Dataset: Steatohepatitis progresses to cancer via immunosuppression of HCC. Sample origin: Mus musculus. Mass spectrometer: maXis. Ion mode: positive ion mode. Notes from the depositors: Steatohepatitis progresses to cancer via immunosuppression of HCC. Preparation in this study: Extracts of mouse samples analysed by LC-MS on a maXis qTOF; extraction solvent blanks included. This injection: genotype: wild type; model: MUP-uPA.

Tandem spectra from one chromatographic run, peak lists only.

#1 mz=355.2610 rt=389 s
355.262 <100>
159.118 <24>
187.147 <21>
199.148 <21>
84.082 <19>
139.075 <18>
161.141 <18>
130.999 <16>
177.945 <16>
141.075 <15>
241.204 <15>
333.134 <15>
154.940 <15>
178.134 <15>

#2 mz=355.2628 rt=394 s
355.258 <100>
289.214 <8>
337.246 <6>
81.071 <6>
215.180 <6>
262.185 <6>
95.085 <5>
337.216 <5>
275.211 <5>
145.030 <5>
147.119 <4>
317.259 <4>
227.138 <4>
172.122 <4>

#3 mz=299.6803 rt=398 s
256.151 <100>
265.156 <62>
282.281 <60>
268.161 <55>
270.281 <49>
229.131 <45>
83.082 <42>
196.108 <36>
258.949 <26>
228.175 <26>
238.146 <25>
280.263 <23>
276.885 <22>
81.074 <22>

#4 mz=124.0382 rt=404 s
124.038 <100>
93.022 <13>

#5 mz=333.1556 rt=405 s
333.157 <100>
191.022 <7>
228.057 <5>
147.034 <4>
219.016 <3>
165.041 <3>
291.036 <3>
295.225 <3>
315.171 <3>
231.125 <3>
156.033 <2>
200.045 <2>
125.012 <2>
140.985 <2>

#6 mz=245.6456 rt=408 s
234.138 <100>
225.132 <63>
121.102 <57>
204.108 <43>
169.084 <27>
216.130 <26>
219.017 <22>
225.018 <21>
125.093 <21>
178.983 <21>
175.150 <19>
184.070 <19>
189.096 <19>
196.105 <19>

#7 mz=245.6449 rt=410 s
225.132 <100>
234.138 <34>
184.093 <27>
224.129 <22>
216.128 <19>
159.075 <19>
177.086 <18>
95.084 <15>
233.124 <12>
124.088 <11>
168.080 <11>
228.026 <10>
149.060 <9>
188.112 <9>

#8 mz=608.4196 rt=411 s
357.279 <100>
608.421 <96>
447.243 <41>
431.247 <29>
449.257 <28>
358.281 <24>
413.237 <16>
429.232 <12>
448.242 <11>
467.267 <10>
411.259 <9>
395.225 <8>
410.259 <8>
599.410 <7>

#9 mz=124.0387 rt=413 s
124.039 <100>
115.966 <6>

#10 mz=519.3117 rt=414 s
264.267 <100>
501.298 <91>
517.308 <50>
431.244 <47>
449.255 <47>
517.347 <47>
202.023 <31>
259.174 <29>
252.267 <28>
339.202 <26>
499.333 <25>
450.254 <24>
471.297 <23>
397.216 <22>

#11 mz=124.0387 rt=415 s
124.039 <100>
114.933 <10>

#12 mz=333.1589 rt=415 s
333.155 <100>
267.161 <11>
96.100 <10>
169.055 <8>
135.094 <8>
303.182 <7>
186.077 <7>
178.033 <6>
285.179 <6>
254.919 <6>
95.085 <6>
156.039 <6>
296.114 <6>
99.080 <6>

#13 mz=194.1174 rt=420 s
194.115 <100>
135.045 <37>
180.077 <10>
169.982 <9>
151.089 <9>
139.076 <8>
136.048 <7>
172.933 <7>
152.946 <6>
150.993 <5>
167.072 <5>
155.973 <5>
133.929 <4>
137.103 <4>

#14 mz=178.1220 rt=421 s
178.121 <100>
119.050 <20>
155.971 <11>
87.962 <10>
149.012 <7>
153.932 <6>

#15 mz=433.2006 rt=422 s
433.199 <100>
431.283 <23>
369.236 <15>
323.188 <13>
99.081 <13>
277.213 <12>
125.936 <11>
399.286 <10>
392.750 <10>
430.862 <10>
123.080 <10>
162.020 <10>
126.944 <9>
370.242 <9>

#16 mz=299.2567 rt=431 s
284.295 <100>
184.075 <35>
282.280 <31>
254.286 <29>
252.264 <22>
139.152 <21>
171.989 <21>
240.094 <19>
179.109 <18>
267.910 <18>
183.982 <16>
116.985 <15>
258.937 <13>
292.361 <13>

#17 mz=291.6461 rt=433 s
266.940 <100>
218.928 <83>
269.923 <73>
202.870 <63>
258.138 <63>
271.147 <63>
191.036 <62>
240.100 <62>
258.053 <62>
198.965 <58>
174.982 <56>
226.104 <56>
263.203 <56>
91.055 <54>

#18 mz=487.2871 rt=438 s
487.289 <100>
445.195 <13>
137.099 <10>
381.225 <10>
442.699 <9>
149.136 <8>
177.059 <8>
447.187 <7>
123.116 <7>
365.195 <7>
461.214 <7>
344.079 <6>
313.274 <6>
188.080 <6>

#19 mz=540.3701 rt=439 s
184.071 <100>
104.107 <34>
483.246 <16>
537.327 <12>
522.352 <10>
504.343 <10>
225.162 <8>
166.067 <8>
146.983 <7>
125.002 <7>
479.972 <6>
526.327 <6>
468.063 <6>
490.438 <6>

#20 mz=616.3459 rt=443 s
616.340 <100>
286.066 <76>
243.027 <15>
555.294 <12>
168.046 <9>
291.200 <9>
235.129 <9>
598.332 <8>
171.011 <8>
342.854 <8>
543.412 <8>
613.363 <8>
157.011 <7>
216.107 <7>

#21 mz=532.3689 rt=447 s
273.031 <100>
489.229 <100>
443.514 <91>
383.252 <89>
485.179 <84>
137.132 <82>
214.120 <82>
383.190 <82>
514.361 <82>
100.942 <80>
202.074 <80>
314.972 <77>
278.135 <75>
461.166 <75>

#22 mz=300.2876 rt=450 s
300.287 <100>
282.275 <25>
254.283 <21>
184.071 <15>
253.251 <14>
113.048 <14>
284.295 <14>
128.051 <12>
249.073 <12>
266.174 <12>
283.283 <12>
251.907 <10>
270.290 <10>
121.103 <10>

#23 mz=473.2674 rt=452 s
299.256 <100>
433.230 <68>
313.266 <29>
427.204 <21>
473.268 <21>
409.200 <16>
120.965 <16>
195.003 <15>
416.250 <14>
434.234 <14>
471.345 <13>
435.224 <12>
145.993 <12>
300.251 <11>

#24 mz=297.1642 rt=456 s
256.001 <100>
239.233 <90>
184.074 <87>
214.940 <62>
274.011 <60>
109.106 <47>
240.101 <47>
188.926 <46>
111.116 <40>
293.139 <39>
151.145 <37>
284.138 <37>
201.939 <31>
209.931 <29>

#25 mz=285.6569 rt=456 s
268.300 <100>
277.150 <63>
268.257 <40>
269.302 <36>
268.146 <29>
130.032 <25>
124.998 <25>
162.945 <23>
139.004 <23>
154.941 <23>
276.171 <23>
284.152 <22>
184.070 <20>
169.999 <18>

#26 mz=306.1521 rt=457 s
277.151 <100>
184.070 <56>
256.023 <47>
286.160 <47>
112.991 <42>
228.932 <40>
304.300 <40>
136.933 <36>
275.872 <30>
137.965 <28>
116.069 <27>
96.091 <26>
147.049 <26>
181.018 <26>

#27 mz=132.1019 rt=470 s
86.098 <100>
132.104 <84>
111.017 <32>
113.961 <16>
100.013 <13>
112.032 <13>
115.969 <11>
120.024 <7>

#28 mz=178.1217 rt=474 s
178.121 <100>
154.941 <12>
115.982 <9>
131.003 <9>
135.923 <7>
137.919 <6>
119.048 <5>
107.019 <5>
150.065 <4>
119.030 <3>

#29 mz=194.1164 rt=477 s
194.116 <100>
135.039 <32>
146.971 <24>
159.017 <15>
190.968 <12>
122.107 <12>
154.968 <9>
177.129 <7>

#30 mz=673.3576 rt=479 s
317.062 <100>
207.004 <24>
281.044 <21>
655.343 <17>
173.021 <13>
318.069 <11>
127.038 <9>
245.041 <6>
339.289 <5>
340.293 <4>
317.027 <4>
225.016 <4>
404.785 <4>
656.347 <4>

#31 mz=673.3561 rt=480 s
317.058 <100>
207.008 <33>
173.019 <21>
281.043 <15>
318.066 <9>
555.297 <8>
98.986 <8>
577.546 <8>
297.242 <7>
464.308 <7>
243.026 <7>
503.188 <6>
225.012 <6>
601.602 <6>

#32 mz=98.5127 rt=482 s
87.004 <100>
96.009 <35>
95.032 <13>

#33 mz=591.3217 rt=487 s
299.139 <100>
180.102 <48>
591.317 <36>
300.139 <29>
305.188 <19>
301.149 <12>
589.359 <7>
355.357 <6>
329.076 <6>
589.471 <6>
261.308 <6>
302.153 <6>
420.228 <6>
497.278 <5>

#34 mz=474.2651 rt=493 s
474.269 <100>
152.032 <34>
139.022 <26>
201.004 <21>
147.119 <21>
345.216 <17>
431.264 <15>
313.266 <13>
123.115 <13>
239.235 <12>
411.339 <11>
425.099 <10>
231.052 <9>
297.757 <8>

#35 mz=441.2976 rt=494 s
441.302 <100>
275.811 <10>
228.973 <9>
257.175 <9>
125.097 <9>
427.309 <8>
430.229 <8>
201.123 <7>
232.839 <7>
388.067 <7>
123.112 <6>
169.121 <6>
271.926 <6>
359.722 <6>

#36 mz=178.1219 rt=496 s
178.120 <100>
119.051 <37>
131.007 <19>
154.061 <17>
149.105 <16>
91.053 <11>
171.994 <10>
136.956 <9>
135.965 <9>
171.955 <7>
153.940 <6>
146.962 <6>
159.965 <5>
165.961 <5>

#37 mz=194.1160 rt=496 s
194.115 <100>
146.974 <10>
172.977 <9>
177.126 <9>
170.958 <8>
100.967 <7>
142.957 <7>
153.874 <7>
150.990 <5>
150.113 <4>

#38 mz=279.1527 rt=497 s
279.153 <100>
165.043 <23>
131.000 <16>
95.088 <10>
239.239 <9>
192.915 <7>
243.055 <7>
256.149 <7>
118.037 <6>
201.037 <6>
205.091 <6>
137.045 <6>
149.010 <6>
173.963 <6>

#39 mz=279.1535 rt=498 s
279.154 <100>
165.040 <50>
131.001 <32>
149.011 <20>
158.996 <17>
93.074 <17>
95.084 <16>
149.028 <14>
233.032 <11>
120.026 <10>
269.176 <10>
156.037 <10>
202.081 <10>
203.030 <9>

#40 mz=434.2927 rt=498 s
179.036 <100>
434.290 <85>
358.244 <84>
196.064 <59>
326.266 <36>
178.052 <25>
313.273 <20>
160.038 <20>
359.253 <19>
419.304 <14>
281.271 <13>
414.301 <13>
122.031 <13>
399.298 <13>

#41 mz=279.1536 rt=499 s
279.154 <100>
131.001 <10>
97.102 <7>
226.108 <6>
185.088 <6>
186.041 <6>
119.020 <6>
156.033 <6>
165.041 <5>
140.959 <5>
202.012 <5>
147.115 <5>
191.015 <5>
270.915 <5>

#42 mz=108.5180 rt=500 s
87.002 <100>
96.009 <78>
98.013 <69>
86.992 <63>
85.006 <49>
81.067 <43>
97.010 <29>

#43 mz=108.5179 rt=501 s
96.009 <100>
86.007 <76>
87.006 <69>
87.059 <39>
99.012 <36>
99.937 <34>

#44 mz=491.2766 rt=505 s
491.278 <100>
195.001 <18>
251.026 <9>
176.995 <7>
365.184 <5>
488.410 <4>
399.234 <4>
339.281 <3>
131.089 <3>
125.131 <3>
489.310 <3>
478.229 <3>
151.110 <3>
374.666 <3>

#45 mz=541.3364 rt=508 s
541.335 <100>
538.821 <3>
538.330 <2>
339.222 <2>
184.073 <2>
524.367 <2>
357.235 <1>
505.320 <1>
341.303 <1>
506.368 <1>
411.460 <1>
487.270 <1>
398.709 <1>
279.239 <1>

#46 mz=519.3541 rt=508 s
184.072 <100>
357.299 <24>
104.107 <21>
265.253 <14>
125.000 <11>
506.366 <8>
358.302 <5>
247.240 <5>
339.293 <5>
266.257 <3>
166.065 <3>

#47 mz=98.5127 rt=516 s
87.007 <100>
78.002 <44>
96.010 <30>
97.007 <26>
88.006 <25>

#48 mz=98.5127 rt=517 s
87.005 <100>
96.009 <38>
78.000 <20>
90.945 <14>

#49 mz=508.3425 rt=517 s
142.027 <100>
339.289 <87>
490.329 <76>
109.104 <75>
467.112 <64>
491.335 <64>
506.318 <60>
253.189 <55>
215.175 <51>
367.323 <51>
249.118 <49>
438.289 <49>
428.763 <48>
121.092 <46>

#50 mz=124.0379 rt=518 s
124.039 <100>
113.966 <14>
84.960 <9>
115.970 <9>
99.949 <7>
108.957 <6>

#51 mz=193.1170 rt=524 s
173.951 <100>
167.026 <97>
134.073 <94>
176.981 <94>
173.024 <91>
166.984 <88>
173.913 <88>
135.042 <84>
119.085 <81>
184.110 <78>
110.009 <66>
116.959 <66>
155.969 <56>
150.968 <53>

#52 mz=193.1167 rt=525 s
135.043 <100>
151.149 <36>
130.999 <31>
147.114 <24>
152.970 <20>
174.956 <17>
168.941 <14>

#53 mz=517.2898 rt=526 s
517.289 <100>
226.109 <14>
190.163 <13>
515.356 <11>
193.081 <11>
307.226 <11>
474.179 <9>
301.210 <8>
356.248 <8>
482.486 <8>
495.319 <8>
425.236 <8>
86.096 <7>
435.309 <7>

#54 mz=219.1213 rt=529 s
113.960 <100>
199.031 <94>
196.116 <78>
131.974 <76>
149.014 <60>
83.085 <57>
178.119 <57>
176.220 <55>
189.004 <55>
121.019 <54>
80.922 <52>
132.998 <52>
100.993 <49>
172.999 <49>

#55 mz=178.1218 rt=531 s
178.121 <100>
119.027 <11>
162.975 <11>
159.953 <10>
144.033 <9>
130.999 <8>
119.049 <8>
91.053 <8>
120.053 <7>
135.926 <7>
155.975 <7>
112.914 <6>
153.969 <6>
136.951 <5>

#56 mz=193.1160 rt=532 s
135.043 <100>
131.003 <80>
137.134 <66>
81.071 <61>
121.063 <52>
157.009 <49>
148.957 <43>
92.901 <39>
149.011 <39>
150.963 <39>
133.991 <34>
170.945 <34>
178.058 <33>
122.886 <30>

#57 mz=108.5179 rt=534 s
87.005 <100>
96.009 <47>

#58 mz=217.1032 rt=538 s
217.104 <100>
151.943 <19>
133.927 <18>
174.901 <11>
174.068 <10>
175.958 <10>
91.057 <10>
153.932 <9>
171.952 <9>
190.074 <9>
192.988 <9>
207.949 <8>
174.973 <6>
144.985 <4>

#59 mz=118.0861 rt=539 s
118.088 <100>
87.009 <8>
104.021 <8>
113.962 <5>
97.017 <4>

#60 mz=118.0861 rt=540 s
118.086 <100>
94.944 <3>
